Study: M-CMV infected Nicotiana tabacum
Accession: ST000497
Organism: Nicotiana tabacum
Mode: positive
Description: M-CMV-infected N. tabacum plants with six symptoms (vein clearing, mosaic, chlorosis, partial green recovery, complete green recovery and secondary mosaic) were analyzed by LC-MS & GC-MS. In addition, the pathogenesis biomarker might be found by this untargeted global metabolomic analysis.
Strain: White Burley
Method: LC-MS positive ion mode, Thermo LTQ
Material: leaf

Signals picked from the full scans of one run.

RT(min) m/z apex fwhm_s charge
4.34 493.3 4.5e4 2 1
4.34 381.4 2.7e4 2 -
4.34 487.6 1.3e4 4 -
4.35 578.7 2.2e4 3 -
4.35 331.4 2.1e4 2 1
4.35 761.5 1.1e4 2 1
4.36 352.1 4.5e4 2 1
4.36 173.1 1.8e4 20 -
4.36 312.3 1.5e4 2 -
4.36 251.2 1.5e4 3 -
4.36 587.7 1.3e4 2 -
4.36 330.3 1.3e4 3 -
4.37 354.4 8.2e3 5 -
4.37 805.4 2.3e4 3 1
4.37 377.3 2.0e4 3 1
4.37 179.2 1.4e4 15 -
4.37 619.3 9.4e3 5 -
4.37 667.5 8.4e3 4 -
4.37 422.2 8.3e3 3 -
4.38 220.1 5.0e4 2 -
4.39 86.3 2.8e4 18 -
4.40 190.1 2.1e4 6 -
4.40 428.3 1.5e4 3 1
4.40 311.3 1.1e4 10 -
4.40 514.4 9.2e3 3 -
4.41 380.1 1.0e4 2 -
4.41 386.4 1.0e4 4 -
4.41 511.6 8.2e3 7 -
4.42 382.3 1.1e4 6 -
4.42 685.4 8.3e3 6 -
4.43 358.4 1.8e4 2 -
4.43 824.3 1.5e4 3 1
4.43 415.4 1.4e4 4 -
4.43 296.1 1.3e4 9 -
4.43 503.3 9.6e3 6 -
4.43 821.4 8.9e3 5 1
4.44 871.3 1.3e4 3 1
4.44 873.5 1.1e4 4 -
4.45 860.5 4.4e4 3 1
4.45 863.5 3.2e4 2 1
4.45 395.4 2.9e4 2 -
4.45 866.4 2.0e4 2 1
4.45 587.6 1.9e4 3 -
4.45 865.3 1.8e4 2 -
4.45 836.1 1.6e4 2 -
4.45 893.5 1.5e4 2 1
4.45 390.6 1.4e4 10 -
4.45 827.4 1.4e4 3 -
4.45 882.4 1.3e4 3 -
4.45 396.4 1.3e4 3 -
4.45 447.6 1.2e4 4 -
4.45 854.8 1.1e4 3 1
4.45 545.5 1.1e4 10 1
4.45 834.6 1.1e4 4 -
4.45 475.6 9.7e3 4 -
4.45 439.4 9.5e3 4 -
4.45 507.5 9.3e3 2 -
4.45 262.2 9.3e3 8 -
4.45 471.4 8.4e3 3 -
4.45 472.4 8.3e3 2 -
4.46 845.5 3.8e4 3 1
4.46 407.4 2.9e4 3 1
4.46 448.5 2.0e4 3 -
4.46 885.6 1.6e4 2 1
4.46 523.4 1.5e4 3 -
4.46 859.8 1.5e4 2 -
4.46 483.5 1.4e4 2 -
4.46 477.4 1.2e4 3 1
4.46 888.7 1.1e4 3 1
4.46 416.3 1.0e4 3 -
4.46 875.7 9.7e3 3 -
4.46 579.0 9.7e3 3 -
4.46 915.4 9.3e3 3 -
4.46 952.5 9.2e3 6 -
4.46 426.5 8.5e3 4 -
4.46 684.3 8.4e3 10 -
4.46 374.3 3.7e4 2 1
4.46 226.1 2.5e4 2 -
4.46 329.3 1.6e4 4 -
4.46 351.4 1.0e4 5 -
4.46 953.3 1.0e4 6 -
4.47 346.2 1.8e4 3 -
4.47 330.3 1.1e4 5 -
4.47 446.4 1.0e4 4 -
4.47 423.3 8.4e3 8 -
4.48 433.4 2.5e4 3 1
4.48 976.6 2.3e4 2 -
4.48 977.6 2.3e4 2 -
4.48 488.8 2.2e4 2 1
4.48 538.3 1.0e4 5 -
4.48 500.5 9.2e3 1 -
4.48 365.4 9.2e3 8 -
4.48 499.5 8.9e3 5 -
4.48 368.3 8.4e3 6 -
4.49 389.4 9.5e3 4 -
4.49 315.4 8.3e3 8 -
4.50 598.3 4.4e4 2 1
4.50 603.5 3.2e4 2 1
4.50 307.3 2.3e4 2 -
4.50 638.5 1.8e4 3 -
4.50 465.3 1.5e4 3 -
4.50 328.3 1.3e4 3 -
4.50 639.4 1.2e4 2 1
4.50 597.5 1.1e4 3 -
4.50 480.5 9.3e3 4 -
4.50 373.4 9.2e3 6 -
4.50 626.5 9.0e3 4 1
4.50 316.2 8.9e3 3 -
4.50 337.4 8.2e3 11 -
4.50 258.1 1.6e4 3 -
4.50 92.1 1.4e4 6 -
4.50 331.3 1.3e4 4 -
4.50 637.5 1.1e4 3 -
4.50 438.2 1.1e4 3 -
4.50 443.4 9.9e3 5 -
4.50 895.7 9.8e3 2 -
4.50 464.2 9.1e3 7 -
4.50 592.6 8.8e3 3 -
4.50 361.3 8.7e3 6 -
4.50 321.3 8.1e3 5 -
4.51 291.2 5.0e4 2 1
4.51 363.4 4.7e4 2 1
4.51 305.2 4.6e4 3 1
4.51 313.4 2.0e4 3 -
4.51 290.4 1.8e4 2 -
4.51 805.5 1.5e4 3 -
4.51 546.5 1.5e4 3 -
4.51 273.3 1.5e4 2 -
4.51 360.2 1.2e4 4 -
4.51 314.4 1.0e4 5 -
4.51 385.4 9.8e3 3 -
4.51 422.3 8.6e3 4 -
4.51 380.4 8.5e3 7 -
4.52 325.3 3.8e4 2 1
4.52 893.4 1.9e4 2 1
4.52 372.4 1.4e4 2 -
4.52 265.3 9.6e3 7 -
4.52 561.3 8.2e3 4 -
4.53 524.3 2.2e4 2 -
4.53 525.4 1.2e4 3 1
4.53 399.4 4.1e4 2 -
4.53 523.4 2.9e4 2 -
4.53 220.1 1.6e4 4 -
4.53 296.3 1.5e4 9 -
4.53 522.4 1.1e4 5 -
4.53 393.4 9.1e3 4 -
4.53 482.5 8.5e3 3 -
4.54 402.4 1.8e4 3 -
4.54 114.1 1.5e4 60 -
4.54 252.2 1.4e4 3 -
4.54 467.4 8.2e3 7 -
4.55 425.4 4.1e4 2 1
4.55 230.2 3.4e4 2 -
4.55 574.3 3.3e4 2 1
4.55 320.3 8.6e3 3 -
4.55 419.5 8.3e3 3 -
4.55 699.4 8.2e3 5 -
4.56 420.3 3.2e4 2 1
4.56 379.3 2.8e4 2 -
4.56 579.5 2.3e4 2 -
4.56 401.3 1.2e4 3 -
4.56 397.4 8.4e3 9 -
4.56 823.4 1.7e4 3 1
4.56 845.6 1.1e4 3 -
4.57 453.4 3.9e4 2 1
4.57 507.6 1.0e4 3 -
4.58 377.3 1.5e4 2 -
4.58 462.3 1.0e4 1 -
4.58 410.2 8.3e3 3 -
4.59 214.2 2.8e4 3 -
4.60 253.1 2.2e4 2 -
4.60 708.4 8.5e3 2 -
4.61 272.2 2.5e4 3 -
4.61 255.3 2.1e4 2 -
4.61 761.4 1.6e4 4 1
4.61 277.2 1.1e4 2 -
4.61 587.4 8.5e3 3 -
4.61 827.5 3.5e4 2 1
4.61 803.5 2.2e4 3 -
4.61 591.6 9.1e3 3 -
4.61 948.7 8.7e3 4 -
4.62 439.9 3.6e4 2 1
4.62 254.2 2.2e4 3 -
4.62 134.1 2.0e4 3 -
4.62 442.2 1.5e4 3 -
4.62 340.1 1.4e4 2 -
4.62 343.2 1.2e4 2 -
4.62 431.7 1.1e4 2 -
4.62 504.1 8.8e3 6 -
4.62 268.0 3.6e4 2 -
4.62 230.2 3.1e4 3 -
4.62 450.2 1.7e4 2 -
4.62 508.9 1.4e4 3 -
4.62 424.1 1.0e4 2 -
4.62 455.5 9.3e3 7 -
4.62 247.2 9.2e3 7 -
4.63 216.2 2.7e4 3 -
4.63 240.2 1.3e4 5 -
4.63 438.3 1.2e4 4 -
4.63 386.3 1.2e4 3 -
4.63 812.4 1.0e4 3 -
4.64 473.4 3.0e4 2 1
4.64 371.2 1.6e4 4 -
4.64 881.4 8.2e3 5 -
4.65 391.2 4.5e4 3 -
4.65 388.4 4.3e4 3 -
4.65 395.4 2.8e4 2 1
4.65 387.5 2.1e4 3 -
4.65 373.3 2.1e4 2 -
4.65 327.3 1.9e4 2 -
4.65 372.2 1.9e4 2 -
4.65 326.3 1.6e4 4 -
4.65 325.4 1.6e4 4 -
4.65 393.4 1.6e4 3 -
4.65 291.2 1.5e4 1 -
4.65 777.3 8.5e3 3 -
4.65 794.2 3.0e4 4 1
4.65 118.0 1.7e4 11 -
4.65 218.1 1.6e4 12 -
4.65 273.2 1.1e4 5 -
4.65 580.2 1.1e4 3 -
4.65 320.3 1.0e4 2 -
4.65 328.3 1.0e4 4 -
4.65 585.5 8.3e3 2 -
4.66 507.4 4.4e4 2 1
4.66 692.3 3.9e4 2 1
4.66 697.6 3.4e4 2 1
4.66 256.2 3.1e4 3 -
4.66 261.2 1.7e4 3 -
4.66 677.3 9.2e3 4 -
4.66 665.5 9.1e3 5 1
4.66 918.0 8.3e3 4 -
4.67 330.4 3.5e4 2 -
4.67 337.3 3.3e4 2 -
4.67 105.2 2.2e4 5 -
4.67 791.4 9.2e3 3 1
4.67 575.4 9.1e3 8 -
4.68 426.3 3.8e4 2 1
4.68 269.3 3.6e4 2 -
4.68 313.4 3.0e4 3 -
4.68 335.3 2.2e4 2 -
4.68 431.3 2.1e4 2 -
4.68 270.3 1.8e4 3 -
4.68 267.4 1.7e4 3 -
4.68 224.1 1.4e4 6 -
4.68 284.3 1.3e4 6 -
4.68 358.3 1.2e4 4 -
4.68 130.1 1.2e4 10 -
4.68 810.3 1.2e4 3 -
4.68 734.4 1.1e4 4 -
4.68 299.3 9.9e3 8 -
4.68 329.3 9.8e3 9 -
4.68 536.2 9.8e3 26 -
4.68 901.6 9.2e3 4 -
4.68 831.7 9.1e3 3 1
4.68 382.3 9.0e3 4 -
4.68 322.3 8.5e3 4 -
4.68 398.4 8.4e3 2 -
4.68 794.5 1.7e4 5 -
4.68 906.5 1.4e4 2 -
4.68 257.2 1.3e4 5 -
4.68 306.2 1.1e4 7 -
4.68 461.8 9.8e3 9 -
4.68 811.7 9.4e3 4 -
4.69 645.4 1.4e4 2 1
4.69 539.3 9.3e3 3 -
4.69 729.6 8.6e3 3 -
4.69 176.1 8.4e3 29 -
4.70 471.5 4.1e4 2 1
4.70 363.4 2.5e4 2 1
4.70 153.1 1.5e4 16 -
4.70 114.1 1.5e4 31 -
4.70 179.2 1.4e4 10 -
4.70 695.6 1.4e4 4 -
4.70 441.6 1.3e4 6 -
4.70 813.6 1.0e4 4 -
4.70 658.8 9.7e3 4 -
4.71 235.2 4.1e4 2 -
4.71 389.3 2.7e4 2 -
4.71 174.1 2.0e4 4 -
4.71 411.4 1.6e4 2 1
4.71 191.2 1.6e4 6 -
4.71 402.2 1.5e4 3 -
4.71 100.0 1.1e4 12 -
4.71 479.5 3.6e4 2 -
4.71 236.2 1.5e4 4 -
4.71 733.9 1.0e4 6 -
4.71 727.6 9.7e3 3 -
4.72 669.5 1.5e4 3 1
4.72 722.3 9.5e3 3 -
4.73 223.1 3.9e4 2 -
4.73 339.4 3.2e4 2 -
4.73 437.3 1.1e4 5 -
4.73 177.1 9.9e3 4 -
4.73 126.1 8.4e3 23 -
4.74 239.2 2.4e4 10 -
4.74 338.3 1.7e4 2 -
4.74 503.1 2.4e4 4 -
4.74 688.4 1.3e4 2 -
4.74 617.5 8.2e3 5 -
4.75 287.1 4.0e4 8 -
4.75 300.3 3.7e4 2 -
4.75 501.5 2.7e4 1 -
4.75 686.3 1.2e4 7 -
4.75 108.0 1.0e4 36 -
4.75 867.7 9.7e3 3 -
4.75 691.5 9.6e3 3 -
4.75 581.3 8.7e3 4 -
4.75 649.6 8.6e3 5 -
4.75 666.5 8.5e3 4 -
4.76 804.4 3.5e4 2 -
4.76 826.8 2.8e4 2 -
4.76 173.1 2.1e4 7 -
4.76 139.1 1.2e4 11 -
4.76 887.8 1.2e4 5 -
4.76 878.2 1.1e4 6 -
4.77 216.1 4.2e4 2 -
4.77 215.2 2.2e4 4 -
4.77 221.2 1.7e4 3 -
4.77 849.5 1.6e4 2 1
4.77 803.4 1.5e4 2 -
4.77 885.2 1.5e4 4 -
4.77 817.0 8.8e3 6 -
4.77 820.5 3.1e4 5 -
4.77 442.2 1.9e4 1 -
4.77 190.1 1.7e4 11 -
4.77 447.4 1.3e4 3 -
4.77 344.3 1.3e4 5 -
4.77 913.6 1.2e4 6 -
4.77 843.4 1.1e4 4 -
4.77 869.4 1.0e4 3 -
4.77 837.4 9.1e3 6 -
4.77 568.7 8.9e3 3 -
4.78 479.3 4.8e4 2 1
4.78 263.3 3.1e4 2 -
4.78 362.5 2.4e4 2 -
4.78 474.2 1.6e4 8 -
4.78 567.5 1.3e4 8 -
4.78 880.5 1.3e4 9 1
4.78 569.7 1.0e4 3 -
4.78 956.8 9.8e3 5 -
4.78 476.3 9.8e3 6 -
4.78 566.5 9.6e3 3 -
4.79 340.4 1.0e4 3 -
4.79 685.5 9.5e3 4 -
4.80 427.4 5.0e4 2 1
4.80 422.3 4.2e4 2 1
4.80 993.4 1.7e4 3 1
4.80 997.5 1.4e4 5 -
4.80 691.6 1.2e4 8 -
4.80 518.3 1.2e4 3 -
4.80 992.4 1.1e4 6 -
4.80 985.6 1.1e4 4 -
4.80 909.8 1.1e4 7 -
4.80 876.2 1.0e4 4 -
4.80 406.6 9.4e3 6 -
4.80 214.3 4.0e4 2 -
4.80 895.4 1.2e4 4 -
4.81 873.4 2.9e4 2 -
4.81 851.2 2.3e4 3 1
4.81 880.0 2.2e4 2 -
4.81 695.7 1.6e4 2 -
4.81 988.5 1.6e4 6 -
4.81 887.4 1.5e4 3 -
4.81 884.5 1.4e4 4 -
4.81 906.5 1.2e4 8 -
4.81 882.6 1.2e4 10 -
4.81 475.3 9.5e3 9 -
4.81 919.9 8.8e3 4 -
4.82 983.7 1.9e4 3 -
4.82 927.0 1.8e4 6 1
4.82 998.9 1.7e4 3 1
4.82 889.7 1.7e4 5 -
4.82 907.5 1.6e4 5 -
4.82 307.4 1.6e4 2 -
4.82 955.3 1.5e4 2 1
4.82 960.2 1.4e4 5 -
4.82 952.7 1.3e4 3 -
4.82 527.6 1.3e4 6 1
4.82 883.2 1.3e4 6 -
4.82 545.5 1.2e4 3 -
4.82 525.5 1.1e4 7 -
4.82 581.6 1.1e4 5 -
4.82 810.3 1.1e4 5 -
4.82 844.9 9.1e3 4 -
4.82 491.0 8.1e3 5 -
4.82 227.2 4.4e4 2 -
4.82 701.4 4.3e4 2 1
4.82 373.4 3.9e4 2 -
4.82 220.2 2.0e4 3 -
4.82 393.2 1.8e4 2 -
4.82 990.4 1.8e4 5 -
4.82 385.4 1.8e4 2 -
4.82 454.2 1.8e4 2 -
4.82 969.2 1.4e4 4 -
4.82 921.2 1.4e4 4 -
4.82 674.9 1.4e4 3 -
4.82 996.9 1.3e4 2 1
4.82 459.5 1.3e4 5 -
4.82 904.1 1.3e4 6 -
